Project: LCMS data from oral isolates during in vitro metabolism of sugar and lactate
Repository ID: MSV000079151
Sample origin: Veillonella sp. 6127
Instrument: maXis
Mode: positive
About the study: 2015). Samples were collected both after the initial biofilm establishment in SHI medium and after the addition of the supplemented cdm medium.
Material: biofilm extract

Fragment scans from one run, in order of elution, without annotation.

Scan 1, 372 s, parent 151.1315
104.051 = 5, 107.071 = 4, 120.082 = 5, 134.096 = 46, 135.104 = 100, 136.107 = 14, 151.131 = 18

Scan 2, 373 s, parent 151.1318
106.065 = 4, 108.082 = 3, 120.080 = 8, 128.018 = 3, 134.097 = 20, 134.943 = 3, 135.103 = 100, 136.107 = 14, 139.067 = 4, 151.131 = 30

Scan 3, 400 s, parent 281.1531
91.049 = 10, 107.087 = 10, 142.971 = 13, 145.982 = 12, 149.064 = 11, 167.991 = 10, 181.091 = 10, 199.974 = 13, 201.052 = 11, 206.932 = 11, 237.044 = 13, 276.819 = 10, 279.135 = 10, 281.150 = 100

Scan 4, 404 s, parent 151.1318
91.055 = 3, 107.073 = 7, 110.979 = 7, 120.079 = 11, 132.003 = 8, 132.085 = 4, 132.999 = 5, 133.084 = 4, 134.094 = 28, 135.104 = 100, 135.156 = 4, 136.108 = 15, 142.966 = 4, 151.130 = 41

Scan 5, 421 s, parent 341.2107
114.091 = 9, 123.119 = 8, 165.159 = 9, 183.176 = 9, 199.935 = 8, 233.053 = 9, 240.230 = 100, 241.232 = 12, 256.087 = 8, 266.191 = 8, 284.044 = 9, 319.955 = 10, 339.184 = 12, 341.206 = 42

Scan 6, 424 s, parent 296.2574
131.090 = 8, 132.021 = 6, 139.003 = 6, 155.000 = 8, 182.909 = 7, 215.148 = 6, 233.919 = 8, 236.970 = 6, 244.109 = 8, 253.083 = 7, 257.242 = 10, 257.276 = 7, 281.147 = 7, 296.254 = 100

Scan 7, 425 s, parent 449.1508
163.028 = 11, 176.961 = 11, 185.944 = 8, 223.983 = 10, 262.996 = 9, 329.960 = 9, 337.023 = 38, 342.241 = 10, 362.995 = 9, 393.083 = 100, 394.086 = 19, 395.094 = 13, 401.671 = 13, 449.145 = 26

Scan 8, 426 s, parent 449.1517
120.964 = 13, 133.006 = 12, 141.069 = 11, 163.016 = 17, 175.013 = 21, 187.015 = 11, 227.049 = 12, 318.945 = 11, 337.023 = 47, 338.025 = 19, 392.447 = 11, 393.085 = 100, 394.082 = 29, 447.357 = 13

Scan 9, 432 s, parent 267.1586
160.910 = 7, 165.005 = 7, 176.068 = 9, 197.053 = 10, 203.054 = 9, 205.157 = 10, 213.115 = 10, 221.002 = 8, 232.100 = 9, 245.068 = 10, 249.148 = 12, 252.011 = 7, 252.931 = 8, 267.155 = 100

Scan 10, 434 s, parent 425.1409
148.121 = 12, 212.010 = 10, 219.983 = 15, 249.848 = 13, 275.896 = 13, 286.050 = 10, 294.974 = 11, 321.081 = 12, 336.197 = 11, 341.203 = 12, 377.013 = 12, 391.477 = 13, 396.926 = 12, 425.137 = 100

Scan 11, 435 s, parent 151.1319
91.055 = 3, 103.056 = 4, 111.015 = 3, 120.081 = 8, 121.080 = 3, 130.071 = 3, 132.003 = 6, 133.004 = 3, 134.095 = 29, 135.104 = 100, 136.107 = 6, 146.028 = 4, 148.110 = 3, 151.131 = 16

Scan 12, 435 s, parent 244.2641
132.090 = 14, 143.089 = 11, 159.075 = 11, 169.108 = 12, 171.122 = 13, 173.033 = 13, 173.141 = 14, 174.053 = 11, 175.060 = 12, 183.143 = 11, 198.132 = 11, 202.082 = 11, 205.988 = 11, 244.263 = 100

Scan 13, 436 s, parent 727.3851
331.970 = 7, 340.275 = 6, 341.163 = 6, 341.214 = 6, 345.023 = 6, 409.161 = 100, 409.293 = 6, 410.167 = 58, 411.166 = 10, 450.123 = 6, 541.986 = 7, 590.551 = 6, 669.034 = 6, 677.378 = 8

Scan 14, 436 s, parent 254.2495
100.077 = 7, 101.078 = 7, 128.986 = 14, 150.038 = 10, 157.106 = 9, 160.993 = 8, 162.043 = 7, 169.100 = 9, 180.083 = 8, 186.928 = 8, 189.108 = 8, 205.974 = 9, 228.987 = 10, 254.247 = 100

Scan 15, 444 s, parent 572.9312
88.026 = 10, 161.904 = 12, 265.987 = 12, 316.930 = 100, 317.930 = 15, 318.927 = 40, 319.925 = 15, 334.931 = 12, 335.938 = 10, 336.909 = 13, 356.953 = 10, 403.396 = 10, 510.610 = 11, 570.931 = 22

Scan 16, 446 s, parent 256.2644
100.994 = 9, 117.069 = 12, 128.984 = 10, 131.085 = 12, 153.055 = 12, 154.008 = 12, 158.924 = 14, 174.984 = 15, 181.097 = 11, 214.916 = 11, 231.082 = 11, 244.168 = 9, 253.954 = 11, 256.262 = 100

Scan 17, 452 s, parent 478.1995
127.117 = 14, 230.127 = 15, 251.117 = 22, 269.121 = 21, 297.125 = 24, 298.127 = 17, 304.077 = 16, 328.144 = 15, 350.057 = 15, 360.172 = 14, 404.743 = 14, 450.195 = 24, 460.186 = 25, 478.196 = 100

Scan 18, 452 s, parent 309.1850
164.068 = 15, 180.059 = 13, 189.152 = 13, 190.875 = 13, 203.942 = 12, 210.965 = 12, 230.193 = 14, 246.025 = 14, 261.002 = 13, 273.224 = 15, 280.750 = 18, 284.900 = 12, 307.153 = 13, 309.183 = 100

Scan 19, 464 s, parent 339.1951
148.024 = 10, 163.114 = 11, 168.992 = 11, 171.115 = 11, 237.111 = 12, 254.256 = 10, 285.182 = 10, 295.203 = 11, 300.893 = 13, 317.199 = 11, 319.226 = 11, 337.172 = 22, 337.266 = 20, 339.191 = 100

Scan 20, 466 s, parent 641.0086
235.163 = 72, 262.986 = 72, 301.169 = 78, 309.116 = 69, 309.148 = 78, 325.177 = 65, 329.131 = 66, 343.199 = 66, 351.168 = 69, 372.121 = 70, 527.124 = 72, 573.182 = 65, 594.222 = 78, 638.419 = 100

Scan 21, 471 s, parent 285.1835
145.096 = 6, 155.176 = 8, 175.145 = 7, 181.161 = 7, 199.114 = 6, 213.121 = 6, 215.206 = 7, 227.139 = 6, 242.170 = 7, 250.021 = 6, 269.174 = 6, 271.058 = 6, 283.176 = 7, 285.182 = 100

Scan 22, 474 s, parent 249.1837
98.978 = 13, 128.982 = 13, 133.025 = 17, 139.041 = 15, 180.046 = 11, 199.094 = 15, 204.113 = 11, 207.155 = 15, 208.941 = 13, 215.034 = 13, 215.142 = 17, 220.053 = 11, 233.123 = 13, 249.182 = 100

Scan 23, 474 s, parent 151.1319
107.073 = 8, 110.061 = 4, 110.973 = 4, 111.013 = 4, 118.068 = 4, 120.029 = 5, 120.080 = 11, 121.087 = 11, 134.095 = 40, 134.124 = 4, 135.104 = 100, 136.107 = 18, 148.110 = 5, 151.130 = 42

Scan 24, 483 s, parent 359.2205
107.087 = 11, 184.979 = 11, 247.933 = 9, 247.989 = 15, 269.148 = 9, 281.163 = 11, 321.017 = 11, 321.231 = 10, 327.673 = 12, 330.181 = 10, 339.196 = 10, 348.997 = 10, 357.206 = 16, 359.217 = 100

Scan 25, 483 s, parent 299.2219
106.089 = 54, 160.993 = 56, 181.097 = 50, 184.985 = 56, 189.015 = 52, 211.063 = 56, 223.141 = 50, 236.061 = 52, 249.003 = 74, 250.935 = 59, 257.243 = 100, 258.248 = 79, 281.194 = 50, 284.295 = 78

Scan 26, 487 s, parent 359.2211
100.992 = 4, 164.954 = 2, 181.078 = 2, 198.949 = 2, 297.056 = 2, 297.187 = 2, 297.231 = 2, 303.162 = 2, 317.216 = 2, 321.131 = 2, 327.194 = 4, 329.003 = 2, 357.201 = 11, 359.219 = 100

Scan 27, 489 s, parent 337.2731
118.942 = 12, 200.958 = 11, 202.983 = 11, 258.280 = 11, 271.212 = 12, 275.242 = 11, 292.243 = 15, 298.062 = 12, 310.914 = 15, 314.938 = 14, 319.226 = 13, 319.966 = 13, 335.162 = 100, 335.226 = 18

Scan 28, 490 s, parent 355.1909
146.021 = 40, 154.918 = 43, 200.851 = 38, 232.133 = 37, 247.999 = 45, 265.957 = 40, 289.907 = 36, 315.199 = 40, 319.126 = 43, 319.279 = 40, 325.188 = 44, 353.176 = 84, 353.207 = 58, 355.189 = 100

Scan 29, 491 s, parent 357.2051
219.935 = 8, 227.139 = 8, 244.010 = 8, 249.003 = 8, 255.050 = 8, 279.228 = 9, 279.947 = 8, 288.949 = 8, 289.217 = 8, 310.041 = 7, 313.202 = 8, 319.162 = 7, 346.195 = 8, 357.203 = 100

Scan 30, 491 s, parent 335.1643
95.048 = 9, 140.144 = 9, 147.080 = 11, 165.098 = 10, 185.138 = 9, 187.145 = 16, 211.156 = 9, 231.140 = 15, 253.187 = 14, 257.188 = 11, 300.213 = 9, 317.209 = 10, 319.224 = 11, 335.160 = 100

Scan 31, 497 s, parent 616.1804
274.094 = 11, 274.133 = 12, 284.981 = 10, 321.177 = 13, 341.219 = 12, 370.028 = 11, 513.528 = 11, 557.162 = 54, 558.165 = 16, 562.153 = 11, 603.099 = 10, 607.819 = 11, 609.975 = 10, 616.174 = 100

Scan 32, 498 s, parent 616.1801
109.101 = 9, 113.037 = 10, 361.067 = 9, 425.347 = 13, 437.088 = 9, 498.142 = 15, 530.891 = 9, 549.196 = 9, 557.161 = 86, 558.164 = 28, 559.163 = 11, 601.360 = 9, 614.172 = 21, 616.174 = 100

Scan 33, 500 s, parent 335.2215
121.030 = 91, 129.040 = 93, 135.082 = 79, 157.098 = 77, 210.055 = 99, 234.986 = 84, 244.909 = 79, 258.273 = 72, 273.227 = 85, 302.103 = 76, 319.230 = 100, 332.170 = 89, 333.164 = 75, 333.242 = 76

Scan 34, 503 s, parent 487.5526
105.033 = 10, 149.058 = 28, 160.987 = 9, 173.077 = 14, 197.012 = 7, 215.021 = 8, 267.057 = 18, 285.069 = 10, 334.093 = 100, 337.104 = 8, 389.085 = 9, 468.333 = 10, 475.104 = 14, 487.549 = 33

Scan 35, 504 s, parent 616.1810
149.056 = 10, 337.104 = 13, 338.108 = 8, 540.018 = 8, 543.139 = 11, 555.168 = 7, 556.162 = 7, 557.162 = 52, 558.165 = 30, 559.171 = 9, 567.047 = 6, 600.891 = 6, 614.174 = 8, 616.173 = 100

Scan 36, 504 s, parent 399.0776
105.035 = 22, 106.039 = 13, 149.058 = 28, 155.094 = 12, 178.997 = 13, 193.039 = 13, 197.009 = 17, 223.158 = 14, 324.384 = 13, 332.946 = 12, 337.108 = 14, 341.207 = 22, 358.983 = 14, 399.074 = 100

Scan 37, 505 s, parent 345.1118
68.920 = 7, 105.036 = 8, 137.081 = 7, 139.137 = 7, 148.909 = 7, 150.096 = 7, 172.112 = 20, 262.077 = 9, 276.951 = 7, 297.159 = 7, 326.057 = 8, 343.143 = 28, 343.223 = 26, 345.110 = 100

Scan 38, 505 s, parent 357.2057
149.061 = 7, 197.094 = 8, 225.002 = 7, 232.901 = 6, 234.919 = 6, 315.187 = 6, 315.231 = 9, 318.046 = 7, 319.165 = 7, 325.181 = 8, 327.143 = 6, 346.081 = 8, 355.182 = 16, 357.202 = 100

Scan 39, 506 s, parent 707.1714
116.053 = 16, 172.115 = 53, 173.118 = 8, 174.113 = 4, 268.023 = 5, 270.018 = 4, 286.036 = 10, 338.093 = 4, 369.036 = 5, 385.049 = 100, 386.053 = 21, 387.046 = 43, 388.050 = 12, 389.040 = 8

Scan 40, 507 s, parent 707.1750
116.053 = 18, 172.115 = 56, 173.118 = 8, 174.113 = 4, 326.007 = 3, 345.109 = 4, 385.048 = 100, 386.049 = 13, 387.047 = 38, 388.049 = 10, 392.307 = 3

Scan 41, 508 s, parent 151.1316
120.080 = 8, 122.098 = 4, 134.097 = 27, 135.104 = 100, 136.107 = 12, 151.130 = 17

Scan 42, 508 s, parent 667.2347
172.114 = 14, 172.993 = 10, 218.998 = 8, 337.104 = 33, 339.144 = 9, 343.145 = 27, 344.145 = 13, 345.107 = 100, 346.109 = 15, 347.105 = 15, 348.110 = 11, 351.128 = 15, 384.882 = 8, 404.980 = 8

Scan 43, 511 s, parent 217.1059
132.954 = 14, 141.123 = 13, 146.067 = 15, 152.948 = 9, 161.077 = 9, 164.025 = 12, 174.085 = 13, 177.012 = 11, 188.124 = 10, 193.003 = 8, 196.129 = 13, 212.001 = 7, 215.037 = 7, 217.104 = 100

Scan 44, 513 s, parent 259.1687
112.049 = 12, 131.090 = 14, 133.052 = 11, 136.056 = 16, 139.986 = 13, 185.136 = 17, 190.086 = 12, 199.125 = 12, 201.136 = 18, 205.181 = 13, 240.118 = 13, 241.161 = 13, 257.219 = 11, 259.165 = 100

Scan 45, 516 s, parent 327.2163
95.083 = 74, 109.100 = 66, 128.113 = 89, 133.084 = 68, 156.891 = 78, 163.152 = 66, 244.115 = 74, 268.903 = 68, 284.057 = 66, 295.679 = 73, 303.290 = 100, 310.309 = 59, 324.908 = 64, 325.208 = 65

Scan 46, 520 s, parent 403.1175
107.085 = 11, 151.005 = 11, 166.044 = 16, 198.021 = 16, 230.999 = 19, 263.151 = 12, 291.943 = 11, 334.134 = 11, 334.866 = 12, 351.078 = 12, 358.003 = 12, 365.182 = 12, 401.244 = 17, 403.114 = 100

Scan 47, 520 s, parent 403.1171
116.050 = 7, 158.970 = 7, 166.048 = 37, 167.031 = 7, 172.114 = 15, 198.020 = 14, 199.018 = 8, 212.961 = 7, 228.085 = 7, 230.996 = 9, 285.102 = 7, 368.999 = 7, 377.999 = 7, 403.111 = 100

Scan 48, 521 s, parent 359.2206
137.135 = 16, 141.142 = 11, 149.096 = 12, 175.160 = 11, 178.966 = 12, 220.976 = 13, 277.200 = 10, 290.175 = 11, 308.095 = 13, 317.216 = 15, 321.183 = 9, 357.204 = 18, 357.261 = 12, 359.219 = 100

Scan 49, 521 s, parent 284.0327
109.098 = 5, 124.023 = 12, 145.099 = 8, 147.082 = 6, 147.117 = 5, 169.103 = 6, 173.098 = 5, 187.112 = 6, 201.147 = 5, 224.039 = 20, 242.948 = 5, 257.019 = 10, 257.230 = 6, 284.032 = 100

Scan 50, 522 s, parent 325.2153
151.144 = 12, 177.088 = 13, 191.100 = 12, 247.250 = 14, 266.139 = 15, 267.264 = 11, 277.220 = 14, 278.049 = 11, 279.937 = 14, 283.169 = 13, 289.219 = 13, 319.197 = 12, 323.269 = 12, 325.212 = 100

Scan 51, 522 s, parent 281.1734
105.068 = 23, 137.130 = 20, 146.999 = 21, 199.120 = 19, 212.953 = 22, 220.121 = 24, 222.181 = 21, 224.040 = 91, 247.902 = 20, 257.017 = 21, 258.148 = 23, 263.170 = 22, 265.267 = 21, 281.174 = 100

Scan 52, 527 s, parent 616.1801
155.097 = 12, 360.221 = 12, 484.457 = 14, 489.957 = 15, 530.217 = 14, 541.166 = 11, 555.157 = 17, 557.160 = 40, 558.165 = 40, 559.177 = 21, 560.559 = 12, 593.824 = 13, 614.185 = 18, 616.176 = 100

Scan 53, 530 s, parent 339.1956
121.063 = 13, 137.056 = 15, 138.127 = 14, 241.941 = 15, 249.144 = 13, 273.238 = 13, 278.743 = 15, 301.212 = 21, 321.234 = 15, 337.096 = 23, 337.177 = 100, 337.270 = 20, 337.333 = 15, 339.193 = 72

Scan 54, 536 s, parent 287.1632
128.054 = 13, 130.069 = 10, 145.098 = 13, 157.103 = 9, 160.120 = 10, 174.860 = 9, 191.180 = 10, 203.025 = 11, 243.216 = 10, 267.166 = 11, 271.271 = 10, 285.218 = 11, 285.266 = 9, 287.161 = 100

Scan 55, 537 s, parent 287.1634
112.995 = 5, 124.997 = 9, 142.077 = 6, 167.088 = 5, 184.072 = 9, 185.096 = 15, 206.940 = 5, 207.109 = 5, 226.043 = 5, 229.156 = 12, 269.189 = 10, 277.153 = 5, 285.223 = 19, 287.160 = 100

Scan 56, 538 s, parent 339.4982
180.966 = 69, 206.097 = 62, 244.221 = 56, 257.264 = 57, 261.214 = 58, 278.054 = 73, 282.152 = 87, 291.233 = 58, 303.235 = 67, 313.989 = 68, 337.105 = 71, 337.170 = 97, 337.229 = 74, 337.266 = 100

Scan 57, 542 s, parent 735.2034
100.078 = 5, 116.054 = 11, 172.115 = 55, 173.117 = 9, 174.109 = 5, 286.034 = 7, 359.126 = 5, 382.049 = 5, 383.051 = 4, 399.063 = 100, 400.067 = 26, 401.062 = 45, 402.061 = 9, 403.060 = 5

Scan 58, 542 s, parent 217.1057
92.903 = 13, 105.064 = 13, 117.059 = 13, 126.022 = 12, 172.115 = 13, 173.054 = 14, 173.128 = 12, 173.967 = 12, 174.997 = 12, 177.008 = 25, 190.982 = 14, 196.093 = 12, 212.056 = 14, 217.104 = 100

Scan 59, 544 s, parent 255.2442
123.119 = 6, 130.160 = 52, 131.158 = 8, 133.013 = 6, 156.138 = 11, 164.109 = 8, 168.997 = 8, 173.164 = 9, 185.136 = 7, 190.075 = 8, 194.988 = 9, 197.134 = 8, 233.107 = 7, 255.242 = 100

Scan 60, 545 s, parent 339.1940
107.083 = 7, 132.049 = 12, 172.112 = 26, 204.086 = 100, 205.088 = 17, 206.082 = 13, 229.117 = 7, 259.208 = 9, 281.147 = 9, 337.118 = 8, 337.169 = 24, 337.241 = 11, 337.270 = 9, 339.192 = 34
